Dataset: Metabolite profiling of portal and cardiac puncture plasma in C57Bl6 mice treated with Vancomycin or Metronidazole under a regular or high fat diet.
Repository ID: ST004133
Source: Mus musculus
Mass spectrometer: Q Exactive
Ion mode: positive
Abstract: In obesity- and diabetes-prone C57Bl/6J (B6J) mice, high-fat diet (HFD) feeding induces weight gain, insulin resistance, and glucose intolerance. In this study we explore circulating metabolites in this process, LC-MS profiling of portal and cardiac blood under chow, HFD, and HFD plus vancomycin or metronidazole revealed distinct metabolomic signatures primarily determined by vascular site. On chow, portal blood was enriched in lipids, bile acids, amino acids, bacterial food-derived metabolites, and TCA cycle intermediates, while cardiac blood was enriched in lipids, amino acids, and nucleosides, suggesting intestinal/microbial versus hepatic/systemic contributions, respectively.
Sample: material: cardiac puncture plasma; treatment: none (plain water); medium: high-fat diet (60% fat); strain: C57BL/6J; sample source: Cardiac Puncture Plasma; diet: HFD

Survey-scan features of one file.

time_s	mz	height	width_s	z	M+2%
279	262.073	2.8e5	10	-	-
279	210.096	2.5e5	9	-	-
279	228.267	2.5e5	8	1	-
279	122.096	2.4e5	9	-	-
279	536.387	1.8e5	4	2	-
280	102.127	8.4e5	4	1	-
280	83.060	6.7e5	3	-	-
280	565.407	1.7e5	5	1	-
280	262.178	5.6e5	12	1	-
281	180.086	8.0e5	12	-	-
281	145.049	5.7e5	12	-	-
281	127.038	5.0e5	8	-	-
281	186.221	3.9e5	8	-	-
281	261.088	3.6e5	6	-	-
281	261.129	3.5e5	7	1	-
281	97.028	2.8e5	10	-	-
282	85.028	6.3e5	12	-	-
282	240.151	2.0e5	6	-	-
282	168.031	2.3e6	2	-	-
282	198.042	8.2e5	2	-	-
282	154.016	7.9e5	2	-	-
282	337.271	6.5e5	2	-	-
282	163.059	4.6e5	11	-	-
282	464.279	2.9e5	2	-	-
282	184.026	2.8e5	2	-	-
282	240.070	2.7e5	1	-	-
282	361.271	2.2e5	3	1	-
282	190.013	1.7e5	2	-	-
282	226.036	9.8e5	2	-	-
282	339.286	4.8e5	2	-	-
282	214.037	2.8e5	2	-	-
282	208.026	2.4e5	2	-	-
283	198.096	1.9e6	11	-	-
283	282.277	4.8e5	2	-	-
283	157.027	9.4e5	1	-	-
283	180.031	4.9e5	2	-	-
283	139.053	8.9e5	2	-	-
283	83.016	6.7e5	5	-	-
283	150.054	5.6e5	6	-	-
283	162.075	5.3e5	2	-	-
283	292.101	2.7e5	2	-	-
284	218.047	1.1e6	4	-	-
285	161.026	7.2e5	3	-	-
285	344.225	3.3e5	2	-	-
285	533.512	3.6e5	2	-	-
285	168.064	1.9e6	6	-	-
285	640.606	9.0e5	4	-	-
286	233.061	8.5e5	6	-	-
287	159.038	1.3e6	3	-	-
287	457.178	8.0e5	2	-	-
287	284.204	4.6e5	5	-	-
287	160.209	3.7e5	7	-	-
287	101.003	2.4e6	5	-	-
287	408.492	5.1e5	6	-	-
288	160.150	1.0e6	7	-	-
288	160.152	4.7e5	2	-	-
289	151.096	9.9e5	1	-	-
289	256.174	1.1e6	9	-	-
290	640.610	7.4e5	4	-	-
290	139.053	3.7e5	2	-	-
290	616.170	4.0e5	5	-	-
291	391.099	8.2e5	4	-	-
291	160.091	2.5e5	7	-	-
291	533.545	3.4e5	2	-	-
291	300.199	3.2e5	2	-	-
291	160.209	2.5e5	3	-	-
293	160.151	6.5e5	3	-	-
293	163.059	1.5e6	10	-	-
293	139.052	2.4e5	5	-	-
293	335.003	3.1e5	6	-	-
293	391.099	9.3e5	3	-	-
294	175.001	5.1e5	2	-	-
294	273.082	1.5e6	5	-	-
294	290.074	4.5e5	4	-	-
294	160.153	3.9e5	1	-	-
295	275.991	4.0e5	4	-	-
295	295.064	7.8e5	4	-	-
295	160.024	2.0e5	3	-	-
296	83.016	4.0e5	1	-	-
296	640.600	2.3e5	2	-	-
296	219.025	7.6e5	2	-	-
296	144.981	5.9e5	2	-	-
296	144.065	4.4e5	2	-	-
296	616.171	3.8e5	4	-	-
296	145.049	2.4e6	9	-	-
296	427.105	5.4e5	2	-	-
296	410.048	4.8e5	5	-	-
296	199.099	1.6e6	9	-	-
296	181.089	5.5e5	7	-	-
297	383.113	5.9e5	5	-	-
297	146.052	2.7e5	3	-	-
297	386.143	3.5e5	6	-	-
298	271.090	2.0e6	7	1	-
298	139.049	5.2e5	5	-	-
298	533.322	3.0e5	3	-	-
298	127.038	1.4e6	7	-	-
298	200.100	3.4e5	5	-	-
298	259.102	3.1e5	4	-	-
298	244.077	1.2e6	6	-	-
298	342.137	1.1e6	1	-	-
